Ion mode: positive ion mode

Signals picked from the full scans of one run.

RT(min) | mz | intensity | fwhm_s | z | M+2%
2.13 | 279.157 | 3.6e4 | 2 | - | -
2.13 | 189.121 | 7.0e3 | 2 | - | -
2.13 | 334.112 | 6.4e3 | 2 | - | -
2.14 | 384.115 | 4.9e4 | 2 | 1 | -
2.14 | 252.071 | 8.9e3 | 2 | - | -
2.15 | 475.732 | 1.2e4 | 2 | 2 | -
2.15 | 247.128 | 1.0e4 | 2 | - | -
2.16 | 454.252 | 5.9e3 | 2 | 3 | -
2.16 | 340.943 | 5.6e3 | 2 | - | -
2.17 | 232.154 | 2.1e4 | 2 | - | -
2.18 | 243.133 | 4.9e4 | 2 | 1 | -
2.18 | 257.979 | 6.7e3 | 8 | - | -
2.20 | 543.622 | 7.3e3 | 2 | 3 | -
2.20 | 207.110 | 5.8e3 | 2 | - | -
2.20 | 128.019 | 1.4e4 | 103 | - | -
2.20 | 231.169 | 1.0e4 | 3 | - | -
2.20 | 201.044 | 5.1e3 | 2 | - | -
2.21 | 257.975 | 6.0e3 | 5 | - | -
2.22 | 378.204 | 1.0e4 | 3 | 2 | -
2.22 | 378.455 | 9.0e3 | 2 | - | -
2.22 | 503.936 | 7.7e3 | 2 | 3 | -
2.23 | 365.213 | 7.7e3 | 2 | 2 | -
2.23 | 585.286 | 8.5e3 | 3 | - | -
2.23 | 312.122 | 6.4e3 | 3 | 2 | -
2.24 | 302.195 | 2.0e4 | 2 | 1 | -
2.24 | 540.606 | 1.5e4 | 2 | 3 | -
2.24 | 218.151 | 6.5e3 | 51 | - | -
2.24 | 485.358 | 5.5e3 | 2 | - | -
2.25 | 70.012 | 5.5e3 | 122 | - | -
2.26 | 185.022 | 1.0e4 | 64 | - | -
2.26 | 226.037 | 5.5e3 | 2 | - | -
2.26 | 391.228 | 1.1e4 | 2 | 3 | -
2.26 | 270.191 | 5.1e3 | 3 | - | -
2.28 | 257.975 | 5.8e3 | 4 | - | -
2.28 | 392.711 | 5.2e3 | 3 | 2 | -
2.28 | 253.118 | 1.9e4 | 2 | - | -
2.28 | 231.907 | 5.2e3 | 2 | - | -
2.29 | 513.571 | 7.0e3 | 2 | 3 | -
2.29 | 425.727 | 5.7e3 | 2 | - | -
2.29 | 385.680 | 5.5e3 | 2 | - | -
2.29 | 500.925 | 2.9e4 | 2 | 3 | -
2.29 | 385.432 | 9.0e3 | 2 | - | -
2.29 | 534.608 | 8.8e3 | 2 | 3 | -
2.29 | 750.875 | 5.4e3 | 3 | 2 | -
2.30 | 239.149 | 2.8e4 | 2 | - | -
2.30 | 277.107 | 1.2e4 | 2 | - | -
2.30 | 231.169 | 9.8e3 | 2 | - | -
2.30 | 447.660 | 7.7e3 | 2 | 2 | -
2.30 | 145.076 | 5.4e3 | 2 | - | -
2.30 | 298.097 | 1.8e4 | 5 | 1 | -
2.30 | 136.061 | 6.0e3 | 5 | - | -
2.30 | 230.138 | 5.1e3 | 4 | - | -
2.31 | 439.227 | 6.8e3 | 2 | 2 | -
2.31 | 400.463 | 6.3e3 | 2 | 2 | -
2.31 | 400.717 | 5.4e3 | 2 | - | -
2.32 | 382.159 | 6.0e3 | 2 | - | -
2.32 | 346.219 | 1.1e4 | 2 | 1 | -
2.32 | 275.107 | 1.0e4 | 2 | - | -
2.32 | 334.139 | 7.4e3 | 2 | - | -
2.32 | 297.092 | 5.8e3 | 2 | - | -
2.33 | 229.155 | 2.1e4 | 4 | - | -
2.33 | 295.164 | 7.8e3 | 2 | - | -
2.33 | 485.357 | 3.5e4 | 2 | 1 | -
2.33 | 243.184 | 2.3e4 | 2 | - | -
2.33 | 120.080 | 8.2e3 | 3 | - | -
2.33 | 223.105 | 6.7e3 | 2 | - | -
2.34 | 205.097 | 4.8e4 | 2 | 1 | -
2.34 | 178.132 | 4.1e4 | 2 | 1 | -
2.34 | 170.060 | 3.6e4 | 2 | 1 | -
2.34 | 159.090 | 2.3e4 | 2 | - | -
2.34 | 188.318 | 2.1e4 | 1 | - | -
2.34 | 117.056 | 2.0e4 | 2 | - | -
2.34 | 132.081 | 1.9e4 | 2 | - | -
2.34 | 115.053 | 1.7e4 | 2 | - | -
2.34 | 289.049 | 1.6e4 | 2 | 1 | -
2.34 | 227.078 | 1.3e4 | 2 | - | -
2.34 | 142.064 | 1.2e4 | 2 | - | -
2.34 | 130.064 | 1.2e4 | 2 | 1 | -
2.34 | 573.039 | 8.2e3 | 2 | 2 | -
2.34 | 145.082 | 8.0e3 | 2 | - | -
2.34 | 306.038 | 6.8e3 | 2 | - | -
2.34 | 458.632 | 6.5e3 | 3 | - | -
2.34 | 458.430 | 5.9e3 | 2 | - | -
2.34 | 435.238 | 5.8e3 | 3 | 2 | -
2.34 | 160.074 | 5.6e3 | 2 | - | -
2.34 | 365.181 | 7.2e3 | 3 | 2 | -
2.34 | 572.786 | 6.2e3 | 3 | 2 | -
2.35 | 440.249 | 5.7e3 | 2 | - | -
2.35 | 414.905 | 5.2e3 | 2 | 3 | -
2.36 | 422.146 | 1.1e4 | 3 | 2 | -
2.36 | 805.333 | 8.4e3 | 2 | - | -
2.36 | 383.138 | 7.3e3 | 3 | - | -
2.36 | 377.159 | 6.5e3 | 3 | 2 | -
2.37 | 345.706 | 5.1e3 | 2 | - | -
2.37 | 386.629 | 2.3e4 | 2 | 2 | -
2.37 | 734.300 | 2.3e4 | 2 | 1 | 10
2.37 | 486.665 | 6.1e3 | 2 | 2 | -
2.37 | 816.407 | 5.1e3 | 3 | 1 | -
2.38 | 577.263 | 1.0e4 | 2 | 1 | -
2.38 | 427.684 | 9.2e3 | 2 | 2 | -
